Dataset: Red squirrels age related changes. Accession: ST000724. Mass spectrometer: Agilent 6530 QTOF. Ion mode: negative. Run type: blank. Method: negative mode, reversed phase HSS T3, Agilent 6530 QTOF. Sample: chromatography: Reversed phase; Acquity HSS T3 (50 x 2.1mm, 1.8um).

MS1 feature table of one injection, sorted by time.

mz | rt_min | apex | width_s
459.340 | 22.96 | 3.6e3 | 4
764.521 | 22.96 | 3.5e3 | 4
812.513 | 22.96 | 3.5e3 | 4
951.693 | 22.96 | 3.3e3 | 4
643.445 | 22.96 | 3.2e3 | 4
410.180 | 22.96 | 3.2e3 | 5
858.533 | 22.96 | 3.1e3 | 9
407.123 | 22.96 | 3.1e3 | 4
117.929 | 22.96 | 3.0e3 | 3
680.422 | 22.96 | 2.9e3 | 3
409.121 | 22.96 | 2.9e3 | 6
859.540 | 22.96 | 2.8e3 | 10
419.335 | 22.96 | 2.8e3 | 4
583.450 | 22.96 | 2.4e3 | 3
727.609 | 22.96 | 2.4e3 | 3
645.444 | 22.96 | 2.3e3 | 2
788.527 | 22.96 | 2.1e3 | 3
453.354 | 22.96 | 2.1e3 | 2
835.546 | 22.96 | 2.1e3 | 9
772.514 | 22.96 | 2.1e3 | 4
715.455 | 22.96 | 2.0e3 | 5
710.457 | 22.96 | 2.0e3 | 4
337.154 | 22.96 | 2.0e3 | 5
771.518 | 22.96 | 1.9e3 | 3
773.544 | 22.96 | 1.8e3 | 3
790.526 | 22.96 | 1.8e3 | 3
694.418 | 22.96 | 1.8e3 | 4
160.841 | 22.96 | 1.8e3 | 4
775.553 | 22.96 | 1.8e3 | 5
881.543 | 22.96 | 1.7e3 | 4
293.180 | 22.96 | 1.7e3 | 5
550.447 | 22.96 | 1.7e3 | 7
942.701 | 22.96 | 1.6e3 | 5
792.539 | 22.96 | 1.6e3 | 5
876.549 | 22.96 | 1.5e3 | 17
845.545 | 22.96 | 1.5e3 | 6
844.536 | 22.96 | 1.4e3 | 9
162.839 | 22.96 | 1.4e3 | 10
846.537 | 22.96 | 1.4e3 | 10
875.541 | 22.96 | 1.4e3 | 17
840.526 | 22.96 | 1.4e3 | 7
826.512 | 22.96 | 1.4e3 | 4
480.369 | 22.96 | 1.4e3 | 6
485.212 | 22.96 | 1.4e3 | 6
816.536 | 22.96 | 1.3e3 | 4
623.448 | 22.96 | 1.3e3 | 5
444.171 | 22.97 | 8.6e3 | 4
543.405 | 22.97 | 4.8e3 | 4
665.430 | 22.97 | 4.7e3 | 5
426.172 | 22.97 | 3.9e3 | 5
721.460 | 22.97 | 3.3e3 | 4
407.193 | 22.97 | 3.1e3 | 5
655.432 | 22.97 | 3.0e3 | 3
379.176 | 22.97 | 2.7e3 | 4
644.438 | 22.97 | 2.4e3 | 3
179.056 | 22.97 | 2.4e3 | 5
940.688 | 22.97 | 2.4e3 | 3
110.976 | 22.97 | 2.2e3 | 4
892.535 | 22.97 | 2.1e3 | 39
748.450 | 22.97 | 2.1e3 | 3
323.190 | 22.97 | 2.0e3 | 3
931.529 | 22.97 | 2.0e3 | 10
939.701 | 22.97 | 2.0e3 | 6
798.519 | 22.97 | 1.9e3 | 6
217.031 | 22.97 | 1.9e3 | 3
631.468 | 22.97 | 1.8e3 | 3
102.935 | 22.97 | 1.8e3 | 6
411.118 | 22.97 | 1.7e3 | 5
785.523 | 22.97 | 1.6e3 | 5
197.808 | 22.97 | 1.6e3 | 3
830.536 | 22.97 | 1.5e3 | 11
768.526 | 22.97 | 1.5e3 | 3
776.549 | 22.97 | 1.5e3 | 5
919.670 | 22.97 | 1.4e3 | 6
380.173 | 22.97 | 1.4e3 | 5
796.523 | 22.97 | 1.4e3 | 8
828.517 | 22.97 | 1.4e3 | 3
947.690 | 22.97 | 1.4e3 | 5
848.540 | 22.97 | 1.4e3 | 5
787.531 | 22.97 | 1.4e3 | 4
884.560 | 22.97 | 1.3e3 | 6
856.543 | 22.97 | 1.3e3 | 7
511.394 | 22.98 | 4.4e3 | 5
485.336 | 22.98 | 3.6e3 | 4
411.203 | 22.98 | 3.0e3 | 6
752.411 | 22.98 | 3.0e3 | 4
502.173 | 22.98 | 2.3e3 | 5
682.417 | 22.98 | 1.9e3 | 4
943.688 | 22.98 | 1.8e3 | 5
555.374 | 22.98 | 1.6e3 | 6
409.187 | 22.98 | 1.4e3 | 4
750.445 | 22.98 | 1.4e3 | 3
850.541 | 22.98 | 1.3e3 | 5
136.891 | 22.99 | 3.3e3 | 56
605.470 | 22.99 | 3.3e3 | 4
677.458 | 22.99 | 1.8e3 | 3
499.367 | 22.99 | 1.4e3 | 4
508.127 | 22.99 | 1.4e3 | 8
297.244 | 22.99 | 1.4e3 | 2
367.243 | 22.99 | 8.7e3 | 5
441.394 | 22.99 | 8.5e3 | 3
477.370 | 22.99 | 6.9e3 | 3
450.164 | 22.99 | 3.3e3 | 2
530.277 | 22.99 | 3.1e3 | 7
635.490 | 22.99 | 2.9e3 | 3
696.434 | 22.99 | 2.0e3 | 3
697.438 | 22.99 | 1.7e3 | 2
547.275 | 22.99 | 1.4e3 | 5
431.186 | 23.00 | 3.0e3 | 5
479.194 | 23.00 | 1.5e3 | 4
569.476 | 23.01 | 7.6e3 | 7
574.302 | 23.01 | 1.9e3 | 10
532.293 | 23.01 | 1.7e3 | 6
513.357 | 23.01 | 1.4e3 | 4
597.454 | 23.02 | 3.4e3 | 4
429.181 | 23.02 | 3.2e3 | 4
393.291 | 23.02 | 2.5e3 | 6
576.312 | 23.02 | 2.4e3 | 8
419.149 | 23.02 | 2.0e3 | 6
577.328 | 23.02 | 1.4e3 | 4
620.342 | 23.04 | 1.4e3 | 3
834.549 | 23.04 | 2.9e3 | 10
283.261 | 23.04 | 2.2e3 | 3
337.236 | 23.05 | 1.9e3 | 3
442.202 | 23.05 | 1.4e3 | 2
437.363 | 23.06 | 3.7e3 | 6
421.361 | 23.06 | 3.3e3 | 2
614.449 | 23.06 | 2.4e3 | 4
462.362 | 23.06 | 1.6e3 | 6
712.381 | 23.07 | 2.6e3 | 5
674.410 | 23.07 | 2.0e3 | 8
375.252 | 23.07 | 2.0e3 | 3
692.403 | 23.07 | 1.8e3 | 7
676.405 | 23.08 | 5.3e3 | 9
683.442 | 23.08 | 4.3e3 | 9
673.411 | 23.08 | 2.7e3 | 10
409.369 | 23.08 | 2.6e3 | 4
541.398 | 23.08 | 2.0e3 | 5
651.430 | 23.08 | 1.9e3 | 7
536.403 | 23.08 | 1.8e3 | 7
343.241 | 23.08 | 1.4e3 | 3
715.387 | 23.08 | 1.4e3 | 10
688.402 | 23.09 | 6.4e3 | 11
677.418 | 23.09 | 3.4e3 | 11
685.390 | 23.09 | 2.5e3 | 4
684.434 | 23.09 | 2.1e3 | 5
581.475 | 23.09 | 1.7e3 | 5
397.368 | 23.09 | 8.2e3 | 3
433.346 | 23.09 | 3.2e3 | 3
571.438 | 23.10 | 4.3e3 | 17
832.534 | 23.10 | 4.2e3 | 10
499.378 | 23.10 | 3.4e3 | 14
492.366 | 23.10 | 1.9e3 | 4
461.360 | 23.11 | 4.5e3 | 7
822.506 | 23.11 | 1.3e3 | 7
357.279 | 23.12 | 2.8e3 | 3
295.263 | 23.13 | 5.7e3 | 3
842.554 | 23.14 | 3.7e3 | 3
497.392 | 23.14 | 1.7e3 | 3
423.363 | 23.14 | 1.7e3 | 3
545.421 | 23.15 | 8.3e3 | 4
685.439 | 23.16 | 2.9e3 | 2
578.326 | 23.16 | 2.0e3 | 7
595.319 | 23.16 | 1.8e3 | 3
636.338 | 23.16 | 1.7e3 | 5
622.352 | 23.17 | 2.4e3 | 6
531.380 | 23.17 | 1.8e3 | 5
119.908 | 23.18 | 2.2e3 | 13
619.301 | 23.18 | 1.8e3 | 7
500.381 | 23.18 | 1.5e3 | 12
675.423 | 23.19 | 2.7e3 | 7
682.386 | 23.19 | 2.0e3 | 11
535.401 | 23.19 | 1.9e3 | 5
333.279 | 23.19 | 1.7e3 | 4
684.400 | 23.19 | 1.6e3 | 2
173.926 | 23.19 | 1.6e3 | 11
753.450 | 23.19 | 1.5e3 | 6
678.416 | 23.20 | 5.7e3 | 8
578.487 | 23.20 | 5.4e3 | 6
439.379 | 23.20 | 4.3e3 | 4
463.291 | 23.20 | 3.7e3 | 7
680.400 | 23.20 | 3.7e3 | 5
687.386 | 23.20 | 2.7e3 | 12
714.389 | 23.20 | 2.3e3 | 7
840.536 | 23.20 | 2.0e3 | 9
672.401 | 23.20 | 1.7e3 | 3
642.330 | 23.20 | 1.5e3 | 3
716.392 | 23.20 | 1.5e3 | 7
621.340 | 23.20 | 1.4e3 | 6
649.390 | 23.20 | 1.3e3 | 7
547.436 | 23.21 | 5.6e3 | 11
537.411 | 23.21 | 4.3e3 | 3
685.456 | 23.21 | 4.0e3 | 4
569.460 | 23.21 | 1.8e3 | 3
628.347 | 23.21 | 1.8e3 | 4
928.676 | 23.21 | 1.4e3 | 4
929.679 | 23.21 | 1.4e3 | 4
412.193 | 23.22 | 4.5e3 | 6
463.370 | 23.22 | 2.4e3 | 13
557.392 | 23.22 | 1.3e3 | 8
